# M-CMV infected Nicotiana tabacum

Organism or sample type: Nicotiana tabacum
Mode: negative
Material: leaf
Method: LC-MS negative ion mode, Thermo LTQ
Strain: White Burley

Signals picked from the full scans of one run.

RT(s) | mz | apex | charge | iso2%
37 | 209.0 | 2.2e5 | 1 | 8
37 | 99.0 | 2.0e5 | - | -
37 | 196.9 | 7.9e4 | 1 | 8
37 | 105.0 | 7.4e4 | - | -
37 | 171.0 | 4.3e4 | - | -
37 | 81.0 | 4.2e4 | - | -
37 | 271.0 | 3.6e4 | 1 | 20
37 | 227.0 | 2.6e4 | - | -
37 | 268.9 | 2.4e4 | - | -
37 | 229.1 | 1.9e4 | - | -
37 | 327.1 | 1.8e4 | - | -
37 | 175.0 | 1.8e4 | - | -
37 | 382.9 | 1.6e4 | - | -
37 | 220.0 | 1.6e4 | 1 | -
37 | 206.0 | 1.6e4 | - | -
37 | 264.9 | 1.5e4 | - | -
37 | 249.0 | 1.2e4 | - | -
37 | 83.0 | 1.1e4 | - | -
37 | 201.1 | 1.0e4 | - | -
37 | 140.9 | 9.5e3 | - | -
37 | 153.0 | 9.1e3 | - | -
37 | 384.0 | 7.8e3 | - | -
37 | 345.0 | 7.7e3 | - | -
37 | 506.9 | 7.6e3 | - | -
37 | 394.0 | 7.5e3 | - | -
38 | 252.9 | 5.5e4 | - | -
38 | 234.9 | 4.8e4 | - | -
38 | 309.0 | 2.3e4 | - | -
38 | 167.0 | 2.1e4 | - | -
38 | 111.0 | 1.9e4 | - | -
38 | 109.0 | 1.8e4 | - | -
38 | 254.0 | 1.7e4 | - | -
38 | 246.9 | 1.4e4 | - | -
38 | 205.0 | 1.0e4 | - | -
38 | 310.9 | 1.0e4 | - | -
38 | 760.2 | 1.0e4 | - | -
38 | 334.9 | 9.7e3 | - | -
38 | 520.6 | 7.8e3 | - | -
38 | 235.9 | 5.1e4 | - | -
38 | 131.1 | 4.7e4 | - | -
